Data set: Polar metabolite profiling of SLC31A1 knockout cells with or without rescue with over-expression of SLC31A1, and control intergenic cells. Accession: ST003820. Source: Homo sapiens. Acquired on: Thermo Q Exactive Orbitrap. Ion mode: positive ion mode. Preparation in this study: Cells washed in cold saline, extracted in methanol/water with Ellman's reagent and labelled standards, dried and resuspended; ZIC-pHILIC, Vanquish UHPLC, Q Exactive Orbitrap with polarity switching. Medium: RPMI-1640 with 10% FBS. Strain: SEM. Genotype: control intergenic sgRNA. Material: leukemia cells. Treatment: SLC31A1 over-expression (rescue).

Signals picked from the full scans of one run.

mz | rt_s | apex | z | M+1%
268.104 | 196 | 4.2e5 | - | -
247.167 | 196 | 3.5e5 | - | -
86.084 | 198 | 1.4e6 | - | -
311.074 | 198 | 7.4e5 | - | -
348.014 | 198 | 3.5e5 | - | -
417.196 | 198 | 3.1e5 | - | -
171.107 | 200 | 7.4e5 | - | -
195.135 | 200 | 3.3e5 | - | -
149.071 | 201 | 4.3e5 | - | -
290.095 | 203 | 1.3e6 | - | -
743.104 | 203 | 7.0e5 | 1 | 40
126.055 | 203 | 6.3e5 | - | -
631.030 | 203 | 6.3e5 | - | -
810.146 | 203 | 5.5e5 | - | -
142.050 | 203 | 4.6e5 | - | -
677.996 | 203 | 3.6e5 | - | -
185.092 | 206 | 3.5e6 | 1 | 8
662.022 | 208 | 2.4e6 | 1 | 26
204.124 | 208 | 1.9e6 | - | -
391.190 | 208 | 8.5e5 | - | -
175.054 | 208 | 4.7e5 | - | -
238.155 | 208 | 4.2e5 | - | -
404.192 | 208 | 3.9e5 | - | -
191.104 | 208 | 3.9e5 | - | -
283.050 | 208 | 3.4e5 | - | -
172.072 | 209 | 1.7e6 | - | -
85.073 | 209 | 6.3e5 | - | -
101.035 | 209 | 5.2e5 | - | -
878.879 | 209 | 4.6e5 | - | -
102.066 | 211 | 2.6e6 | - | -
242.284 | 211 | 1.2e6 | - | -
150.066 | 211 | 9.0e5 | - | -
202.217 | 211 | 6.7e5 | - | -
250.988 | 211 | 5.0e5 | - | -
249.124 | 211 | 4.2e5 | - | -
258.120 | 211 | 3.9e5 | - | -
411.188 | 211 | 3.3e5 | - | -
100.039 | 211 | 3.3e5 | - | -
171.173 | 211 | 3.2e5 | - | -
190.098 | 211 | 3.2e5 | - | -
316.042 | 212 | 3.2e6 | - | -
513.021 | 212 | 3.0e6 | 1 | 19
155.093 | 212 | 2.9e6 | - | -
171.077 | 212 | 2.8e6 | - | -
127.050 | 212 | 2.4e6 | - | -
116.046 | 212 | 1.6e6 | - | -
212.085 | 212 | 1.5e6 | - | -
212.087 | 212 | 1.2e6 | - | -
199.080 | 212 | 8.7e5 | - | -
177.098 | 212 | 7.8e5 | - | -
109.040 | 212 | 5.1e5 | - | -
150.113 | 212 | 4.0e5 | - | -
216.067 | 212 | 3.7e5 | - | -
73.040 | 214 | 8.4e5 | - | -
225.135 | 214 | 5.9e5 | - | -
290.161 | 214 | 3.7e5 | - | -
477.951 | 216 | 3.1e6 | - | -
479.946 | 216 | 5.7e5 | - | -
152.071 | 216 | 4.9e5 | - | -
846.907 | 216 | 4.9e5 | - | -
466.908 | 217 | 2.3e6 | 1 | 15
410.185 | 217 | 1.5e6 | - | -
630.050 | 217 | 1.3e6 | 1 | 34
873.923 | 217 | 9.4e5 | 1 | 39
191.093 | 217 | 7.7e5 | - | -
212.109 | 217 | 5.9e5 | - | -
482.906 | 217 | 4.8e5 | - | -
150.055 | 217 | 3.3e5 | - | -
384.214 | 217 | 3.2e5 | - | -
244.118 | 219 | 8.4e5 | - | -
341.038 | 219 | 7.2e5 | - | -
238.092 | 219 | 5.1e5 | - | -
254.125 | 219 | 4.8e5 | - | -
317.046 | 219 | 4.6e5 | - | -
187.098 | 219 | 4.2e5 | - | -
184.072 | 219 | 4.2e5 | - | -
268.104 | 219 | 4.1e5 | - | -
226.094 | 219 | 3.5e5 | - | -
117.066 | 220 | 3.7e6 | - | -
156.077 | 220 | 3.5e6 | - | -
126.066 | 220 | 3.5e6 | - | -
170.093 | 220 | 3.0e6 | - | -
114.066 | 220 | 2.9e6 | - | -
181.108 | 220 | 2.9e6 | - | -
116.082 | 220 | 2.7e6 | - | -
152.082 | 220 | 2.6e6 | - | -
145.097 | 220 | 2.5e6 | - | -
131.082 | 220 | 2.5e6 | - | -
193.109 | 220 | 2.3e6 | - | -
101.107 | 220 | 2.2e6 | - | -
197.103 | 220 | 2.2e6 | - | -
158.093 | 220 | 2.2e6 | - | -
183.088 | 220 | 2.0e6 | - | -
141.077 | 220 | 2.0e6 | - | -
165.077 | 220 | 1.9e6 | - | -
129.066 | 220 | 1.9e6 | - | -
184.108 | 220 | 1.8e6 | - | -
185.103 | 220 | 1.7e6 | - | -
142.061 | 220 | 1.7e6 | - | -
209.104 | 220 | 1.6e6 | - | -
